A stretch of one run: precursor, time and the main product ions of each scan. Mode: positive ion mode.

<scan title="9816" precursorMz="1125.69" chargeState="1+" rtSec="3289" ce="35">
<Mz>996.55 1039.69 1066.80 1067.62 1097.61 1107.60</Mz>
<rel_int>68 35 187 999 41 283</rel_int>
</scan>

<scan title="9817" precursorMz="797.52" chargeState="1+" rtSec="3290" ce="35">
<Mz>519.31</Mz>
<rel_int>999</rel_int>
</scan>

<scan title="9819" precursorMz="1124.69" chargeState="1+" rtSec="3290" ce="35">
<Mz>995.65 1038.67 1065.86 1066.60 1096.58 1106.60</Mz>
<rel_int>58 36 125 999 54 249</rel_int>
</scan>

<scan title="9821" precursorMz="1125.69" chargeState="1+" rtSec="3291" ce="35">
<Mz>996.60 1039.62 1066.11 1066.86 1067.65 1097.68 1107.00 1107.69</Mz>
<rel_int>68 47 53 258 999 43 68 231</rel_int>
</scan>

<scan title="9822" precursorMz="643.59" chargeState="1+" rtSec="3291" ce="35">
<Mz>277.35 307.23 331.56 376.71 413.57 429.34 431.27 432.23 446.26 451.42 464.47 478.24 511.68 520.27 532.22 583.15 591.93 599.26 607.26 615.28 625.26 626.13</Mz>
<rel_int>90 76 86 65 110 96 240 236 61 71 116 203 119 134 154 61 142 160 73 83 999 152</rel_int>
</scan>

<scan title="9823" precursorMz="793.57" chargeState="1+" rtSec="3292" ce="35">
<Mz>288.77 337.44 399.31 443.56 471.25 471.96 491.53 502.40 514.90 553.51 554.54 555.20 596.21 599.38 614.41 617.25 620.57 730.40 743.48 747.43 775.19 777.58</Mz>
<rel_int>275 219 170 143 232 437 257 146 146 568 293 347 277 142 999 291 217 146 175 991 306 295</rel_int>
</scan>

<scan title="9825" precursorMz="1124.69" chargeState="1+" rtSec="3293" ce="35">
<Mz>994.61 995.61 1038.64 1065.77 1066.62 1096.63 1105.75 1106.65</Mz>
<rel_int>34 73 41 511 999 45 101 277</rel_int>
</scan>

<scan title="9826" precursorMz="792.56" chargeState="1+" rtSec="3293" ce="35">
<Mz>278.31 313.37 471.41 479.84 493.47 497.68 510.32 525.54 536.46 543.41 547.61 548.96 553.91 575.58 580.53 595.56 613.37 683.47 693.46 701.33 774.64 779.09</Mz>
<rel_int>86 71 64 58 50 53 110 63 58 94 163 57 999 52 42 129 677 65 64 64 58 129</rel_int>
</scan>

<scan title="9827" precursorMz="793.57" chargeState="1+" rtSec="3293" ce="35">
<Mz>241.19 266.96 285.08 301.12 302.14 327.45 355.45 441.16 470.87 471.61 504.39 554.75 555.53 578.44 592.82 614.59 653.93 671.94 691.61 734.53 747.26 775.53</Mz>
<rel_int>86 87 122 98 139 87 89 86 140 82 368 999 171 113 85 432 329 257 197 142 137 111</rel_int>
</scan>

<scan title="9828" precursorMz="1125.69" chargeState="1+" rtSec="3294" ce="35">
<Mz>996.58 1039.61 1066.81 1067.66 1097.62 1107.64</Mz>
<rel_int>70 39 215 999 38 277</rel_int>
</scan>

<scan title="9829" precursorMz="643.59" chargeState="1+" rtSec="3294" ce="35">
<Mz>195.27 297.61 374.01 375.31 399.12 413.24 430.27 431.17 432.21 442.97 471.31 478.27 479.23 510.87 577.39 594.29 598.36 599.35 611.07 614.24 615.36 625.31</Mz>
<rel_int>81 42 58 49 103 46 39 665 77 37 71 266 65 80 56 64 43 80 100 114 55 999</rel_int>
</scan>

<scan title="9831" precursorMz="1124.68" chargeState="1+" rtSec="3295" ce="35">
<Mz>995.63 1038.55 1065.73 1066.64 1096.75 1106.59</Mz>
<rel_int>85 44 96 999 36 267</rel_int>
</scan>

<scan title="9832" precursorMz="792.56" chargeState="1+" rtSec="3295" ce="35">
<Mz>341.39 401.38 453.02 461.21 469.33 470.08 470.70 483.31 523.10 553.78 554.45 557.36 613.46 635.41 647.47 732.63 772.85</Mz>
<rel_int>50 30 51 48 50 79 42 55 48 999 130 33 349 35 86 95 53</rel_int>
</scan>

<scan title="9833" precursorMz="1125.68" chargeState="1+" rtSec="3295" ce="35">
<Mz>996.66 1039.68 1066.81 1067.59 1107.60</Mz>
<rel_int>66 48 136 999 257</rel_int>
</scan>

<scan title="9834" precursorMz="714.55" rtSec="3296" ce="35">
<Mz>277.87 327.32 334.16 361.95 373.02 393.02 423.46 444.63 446.26 460.41 463.64 488.59 498.25 515.19 535.17 569.29 663.23 668.47 688.13 696.52 698.36 705.87</Mz>
<rel_int>47 111 41 77 69 390 50 104 121 76 131 91 61 36 56 56 55 289 150 277 999 73</rel_int>
</scan>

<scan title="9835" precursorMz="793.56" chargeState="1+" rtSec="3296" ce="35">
<Mz>359.12 441.84 471.68 473.68 500.35 510.62 518.11 519.19 538.88 553.32 580.69 614.01 614.66 653.89 658.50 676.54 696.34 711.13 747.34 757.24 775.01 775.69</Mz>
<rel_int>282 584 813 301 530 500 278 282 636 999 515 557 664 544 279 276 249 626 405 359 236 336</rel_int>
</scan>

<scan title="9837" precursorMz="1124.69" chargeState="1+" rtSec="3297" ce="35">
<Mz>995.63 1038.62 1065.85 1066.64 1096.79 1106.56</Mz>
<rel_int>65 34 208 999 32 291</rel_int>
</scan>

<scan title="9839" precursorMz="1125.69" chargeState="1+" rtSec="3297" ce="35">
<Mz>996.58 1039.78 1067.53 1107.62</Mz>
<rel_int>51 32 999 286</rel_int>
</scan>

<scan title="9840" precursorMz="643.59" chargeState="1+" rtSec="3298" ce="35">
<Mz>196.20 254.34 288.93 321.18 399.50 414.25 431.14 432.31 446.28 450.03 478.22 530.01 551.18 580.99 586.37 592.03 599.49 610.27 615.37 616.27 625.34 626.43</Mz>
<rel_int>56 61 61 173 93 54 383 152 258 73 437 73 118 65 72 59 71 63 115 56 999 181</rel_int>
</scan>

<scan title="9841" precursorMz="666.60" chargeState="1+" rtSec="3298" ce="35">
<Mz>284.15 324.51 398.47 414.77 454.07 455.63 459.70 467.29 474.79 485.62 499.97 501.80 538.92 617.29 619.98 629.33 631.01 635.15 639.49 648.63 649.58 657.01</Mz>
<rel_int>268 556 309 536 688 444 277 495 276 519 511 893 294 300 432 353 457 502 331 999 639 536</rel_int>
</scan>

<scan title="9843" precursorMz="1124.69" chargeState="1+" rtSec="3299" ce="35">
<Mz>995.56 1038.63 1065.88 1066.67 1096.81 1106.60</Mz>
<rel_int>72 47 153 999 42 284</rel_int>
</scan>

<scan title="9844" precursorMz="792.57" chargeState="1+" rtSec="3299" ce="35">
<Mz>251.14 298.45 335.28 470.81 482.51 540.66 553.74 554.53 595.58 613.29 621.72 632.61 663.55 691.33 734.03 756.81</Mz>
<rel_int>31 31 43 95 53 40 999 63 45 388 50 52 35 33 91 67</rel_int>
</scan>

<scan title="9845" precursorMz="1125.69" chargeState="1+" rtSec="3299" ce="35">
<Mz>996.71 1039.62 1066.79 1067.62 1097.55 1107.11 1107.74</Mz>
<rel_int>63 48 152 999 38 35 258</rel_int>
</scan>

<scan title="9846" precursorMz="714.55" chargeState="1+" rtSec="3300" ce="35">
<Mz>317.43 374.97 380.22 388.35 393.47 459.18 463.28 464.16 491.48 497.21 503.10 511.81 516.44 531.17 535.61 549.06 668.02 668.68 685.91 696.60 697.65 698.56</Mz>
<rel_int>68 126 54 51 273 135 89 207 109 59 64 217 90 61 93 275 271 217 75 303 258 999</rel_int>
</scan>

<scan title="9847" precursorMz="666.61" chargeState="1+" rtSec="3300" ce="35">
<Mz>299.44 317.17 376.31 378.99 398.35 414.41 415.35 437.63 469.04 496.20 497.59 499.86 501.38 502.22 530.38 547.35 555.64 579.82 594.11 610.48 633.53 639.35</Mz>
<rel_int>107 113 133 174 113 332 135 118 262 165 104 160 999 115 179 149 196 302 143 148 146 104</rel_int>
</scan>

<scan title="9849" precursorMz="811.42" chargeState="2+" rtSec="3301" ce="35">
<Mz>666.25 667.00 680.35 681.33 722.78 723.55 727.94 736.90 737.94 788.51 793.90 995.45 1065.53 1066.46 1164.64 1165.56 1166.49 1222.55</Mz>
<rel_int>108 35 432 35 92 40 31 999 40 141 44 32 41 44 75 111 37 50</rel_int>
</scan>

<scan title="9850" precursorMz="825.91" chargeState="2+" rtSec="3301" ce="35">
<Mz>673.96 680.59 681.95 687.79 695.77 696.69 731.15 743.55 744.56 751.23 752.51 760.24 760.87 785.29 785.93 794.12 795.06 804.06 808.62 809.28 1180.64 1196.52</Mz>
<rel_int>179 110 143 115 452 152 109 144 235 299 999 176 112 326 265 236 218 237 447 338 153 124</rel_int>
</scan>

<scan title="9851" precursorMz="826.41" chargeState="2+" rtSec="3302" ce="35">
<Mz>454.21 553.66 571.17 674.05 681.79 687.60 695.95 730.02 735.95 744.31 751.98 752.64 760.12 785.73 794.28 804.11 808.59 809.42 1180.78 1197.48 1253.48 1391.42</Mz>
<rel_int>127 361 156 126 200 637 772 232 185 466 622 691 315 323 660 352 999 351 156 238 144 132</rel_int>
</scan>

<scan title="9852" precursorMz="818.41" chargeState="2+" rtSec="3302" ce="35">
<Mz>472.22 571.45 665.94 680.04 687.68 722.60 727.40 736.30 736.92 744.38 777.39 778.13 786.31 787.00 800.88 808.32 994.49 1065.54 1164.50 1165.52 1221.53 1358.70</Mz>
<rel_int>106 101 286 652 150 121 76 522 411 212 177 606 999 410 228 80 165 229 482 206 169 94</rel_int>
</scan>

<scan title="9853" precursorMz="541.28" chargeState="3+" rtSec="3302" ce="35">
<Mz>491.33 497.82 509.68 525.65 680.04 736.55</Mz>
<rel_int>122 65 82 48 64 999</rel_int>
</scan>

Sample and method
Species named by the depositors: Spinacia oleracea
Instrument: LTQ-FT (Thermo Fisher Scientific)
Run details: organism: Spinacia oleracea; cultivar: Nihon; tissue: leaf
Dataset: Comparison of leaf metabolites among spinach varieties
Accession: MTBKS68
